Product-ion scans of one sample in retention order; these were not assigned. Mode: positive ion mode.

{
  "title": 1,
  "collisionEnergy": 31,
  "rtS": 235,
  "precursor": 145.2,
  "mass": [85.1, 86.1, 99.1, 103.1, 127.1],
  "i": [100, 6, 3, 5, 48]
}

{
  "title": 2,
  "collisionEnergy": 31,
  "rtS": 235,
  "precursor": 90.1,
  "mass": [58.3, 59.3, 61.0, 61.9, 72.1, 73.0, 90.0],
  "i": [2, 2, 12, 54, 100, 5, 3]
}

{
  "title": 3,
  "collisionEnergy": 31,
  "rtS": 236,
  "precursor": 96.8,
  "mass": [55.1, 67.2, 68.2, 69.1, 79.2],
  "i": [51, 4, 9, 100, 32]
}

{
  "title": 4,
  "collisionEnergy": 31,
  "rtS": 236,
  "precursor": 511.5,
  "mass": [177.1, 199.2, 207.5, 221.1, 229.5, 243.1, 251.6, 265.0, 273.6, 295.5, 309.1, 317.6, 339.2, 353.0, 361.4, 405.4, 450.4, 458.8, 480.9, 493.6, 494.4, 502.7],
  "i": [5, 4, 4, 9, 11, 3, 17, 5, 21, 11, 3, 6, 3, 3, 4, 3, 3, 14, 15, 8, 100, 14]
}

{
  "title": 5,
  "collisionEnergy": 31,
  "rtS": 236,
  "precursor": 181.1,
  "mass": [132.3, 133.2, 134.1, 135.1, 149.0, 161.2, 162.0, 163.1],
  "i": [5, 61, 100, 25, 10, 2, 3, 3]
}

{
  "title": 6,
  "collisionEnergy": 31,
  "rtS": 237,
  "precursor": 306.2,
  "mass": [146.1, 201.1, 228.1, 242.1, 260.1, 270.1, 288.1, 289.2],
  "i": [3, 5, 6, 5, 9, 3, 100, 10]
}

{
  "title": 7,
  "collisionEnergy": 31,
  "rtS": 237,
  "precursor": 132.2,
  "mass": [86.1],
  "i": [100]
}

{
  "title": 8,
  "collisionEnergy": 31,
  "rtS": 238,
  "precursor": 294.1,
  "mass": [120.1, 258.1, 259.0, 276.1, 277.1],
  "i": [8, 15, 4, 100, 6]
}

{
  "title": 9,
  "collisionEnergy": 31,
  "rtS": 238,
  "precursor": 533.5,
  "mass": [177.1, 199.1, 207.6, 221.2, 229.6, 243.1, 251.6, 265.1, 273.5, 295.0, 295.7, 317.5, 339.7, 353.1, 361.4, 405.7, 471.6, 472.4, 481.0, 503.0, 516.3, 524.7],
  "i": [6, 4, 5, 10, 11, 5, 14, 5, 19, 4, 12, 8, 6, 4, 4, 3, 4, 4, 15, 14, 100, 9]
}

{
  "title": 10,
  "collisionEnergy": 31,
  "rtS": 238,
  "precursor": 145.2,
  "mass": [85.1, 86.1, 99.1, 103.1, 127.0],
  "i": [100, 7, 4, 4, 52]
}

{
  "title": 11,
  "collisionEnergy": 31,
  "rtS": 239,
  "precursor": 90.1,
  "mass": [61.0, 62.0, 72.1, 73.1],
  "i": [17, 50, 100, 5]
}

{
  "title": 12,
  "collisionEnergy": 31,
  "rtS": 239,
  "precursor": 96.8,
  "mass": [55.2, 69.2, 79.2, 97.1],
  "i": [18, 100, 40, 17]
}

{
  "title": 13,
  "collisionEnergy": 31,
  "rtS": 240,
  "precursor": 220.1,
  "mass": [90.2, 126.2, 127.2, 163.1, 173.1, 174.1, 175.0, 177.1, 184.1, 187.1, 188.0, 191.2, 192.2, 201.2, 202.2, 203.1],
  "i": [3, 23, 3, 3, 3, 2, 3, 3, 3, 3, 2, 4, 5, 24, 100, 83]
}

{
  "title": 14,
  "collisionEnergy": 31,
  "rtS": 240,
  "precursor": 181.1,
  "mass": [133.1, 134.1, 135.1, 149.0, 160.9, 162.0, 163.1],
  "i": [65, 100, 23, 14, 2, 3, 5]
}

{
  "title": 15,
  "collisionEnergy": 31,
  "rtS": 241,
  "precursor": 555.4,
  "mass": [177.2, 199.2, 207.5, 221.1, 229.6, 243.1, 251.5, 265.0, 273.5, 295.6, 309.2, 317.5, 339.5, 353.2, 361.3, 383.4, 449.8, 493.4, 494.1, 502.8, 524.9, 538.3],
  "i": [6, 6, 6, 11, 12, 5, 19, 6, 19, 18, 4, 8, 6, 4, 5, 3, 4, 4, 4, 18, 18, 100]
}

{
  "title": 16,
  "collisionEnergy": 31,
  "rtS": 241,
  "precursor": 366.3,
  "mass": [264.2, 292.2, 293.3, 305.2, 320.3, 321.3, 322.3],
  "i": [9, 5, 7, 5, 100, 23, 8]
}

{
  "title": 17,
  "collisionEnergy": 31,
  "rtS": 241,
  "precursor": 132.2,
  "mass": [86.1],
  "i": [100]
}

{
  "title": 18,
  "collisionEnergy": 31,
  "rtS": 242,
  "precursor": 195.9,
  "mass": [89.1, 133.2, 134.2, 135.1, 136.2, 137.1, 138.2, 149.1, 150.1, 151.1, 153.3, 154.2, 163.3, 164.0, 167.0, 168.1, 177.1, 178.1, 179.1],
  "i": [2, 3, 4, 6, 2, 3, 3, 3, 3, 5, 3, 8, 28, 100, 3, 4, 14, 13, 3]
}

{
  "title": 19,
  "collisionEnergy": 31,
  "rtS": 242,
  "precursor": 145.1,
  "mass": [85.1, 86.1, 99.1, 103.2, 127.0],
  "i": [100, 5, 3, 4, 50]
}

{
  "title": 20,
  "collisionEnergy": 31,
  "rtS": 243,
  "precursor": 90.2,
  "mass": [61.5, 62.2, 72.2, 73.2, 90.1],
  "i": [28, 23, 100, 5, 3]
}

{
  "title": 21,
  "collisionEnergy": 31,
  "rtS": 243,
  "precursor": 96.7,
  "mass": [55.0, 57.1, 67.2, 68.2, 69.0, 79.2],
  "i": [24, 7, 2, 4, 100, 19]
}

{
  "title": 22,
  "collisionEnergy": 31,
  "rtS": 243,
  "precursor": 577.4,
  "mass": [177.1, 199.3, 207.6, 221.0, 229.5, 243.0, 251.5, 265.1, 273.5, 295.4, 308.8, 317.4, 339.4, 353.0, 361.3, 397.0, 493.6, 515.7, 524.9, 546.8, 559.6, 560.4],
  "i": [6, 5, 9, 19, 13, 11, 15, 5, 18, 16, 6, 12, 6, 5, 5, 5, 6, 7, 17, 20, 8, 100]
}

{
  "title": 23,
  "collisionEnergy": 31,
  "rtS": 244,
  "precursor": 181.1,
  "mass": [132.3, 133.2, 134.1, 135.1, 136.2, 149.0, 161.0, 162.0, 163.1],
  "i": [4, 58, 100, 25, 2, 12, 2, 4, 4]
}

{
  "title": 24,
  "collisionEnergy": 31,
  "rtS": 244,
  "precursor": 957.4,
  "mass": [637.2, 723.5, 794.4, 822.3, 888.4, 890.4, 897.9, 902.2, 906.6, 907.6, 909.5, 911.4, 912.4, 916.2, 922.3, 923.5, 924.3, 924.9, 930.7, 938.3, 941.0, 941.9],
  "i": [62, 40, 61, 100, 42, 51, 41, 51, 35, 44, 35, 54, 95, 36, 41, 45, 66, 34, 33, 50, 59, 43]
}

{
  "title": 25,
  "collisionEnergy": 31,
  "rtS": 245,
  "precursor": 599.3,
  "mass": [177.1, 199.1, 207.7, 221.1, 229.7, 243.2, 251.6, 265.0, 273.5, 295.5, 309.1, 317.4, 339.4, 353.1, 397.0, 449.5, 493.5, 537.7, 546.8, 568.8, 581.6, 582.3],
  "i": [9, 7, 8, 18, 20, 10, 27, 9, 28, 17, 7, 6, 7, 5, 5, 7, 6, 9, 24, 27, 10, 100]
}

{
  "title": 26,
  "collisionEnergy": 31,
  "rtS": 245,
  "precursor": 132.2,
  "mass": [86.1],
  "i": [100]
}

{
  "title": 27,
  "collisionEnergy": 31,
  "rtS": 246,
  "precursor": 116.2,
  "mass": [70.1, 84.1],
  "i": [100, 5]
}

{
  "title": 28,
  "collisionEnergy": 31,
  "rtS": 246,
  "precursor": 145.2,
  "mass": [85.1, 86.1, 99.2, 103.2, 127.1],
  "i": [100, 6, 4, 5, 50]
}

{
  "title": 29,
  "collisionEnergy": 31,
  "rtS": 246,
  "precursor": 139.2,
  "mass": [69.1, 83.1, 93.2, 95.0, 97.1, 107.0, 121.1, 139.1],
  "i": [100, 10, 3, 6, 5, 3, 29, 5]
}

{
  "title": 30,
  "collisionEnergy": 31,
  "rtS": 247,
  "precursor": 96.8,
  "mass": [53.1, 55.2, 69.2, 79.2],
  "i": [6, 39, 100, 26]
}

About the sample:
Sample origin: Rattus norvegicus
Acquired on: Thermo Q Exactive Orbitrap
Method: positive mode, reversed phase C18-PFP
Material: brain tissue
Run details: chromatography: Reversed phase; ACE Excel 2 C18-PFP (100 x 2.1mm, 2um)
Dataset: Cocaine administration and withdrawal
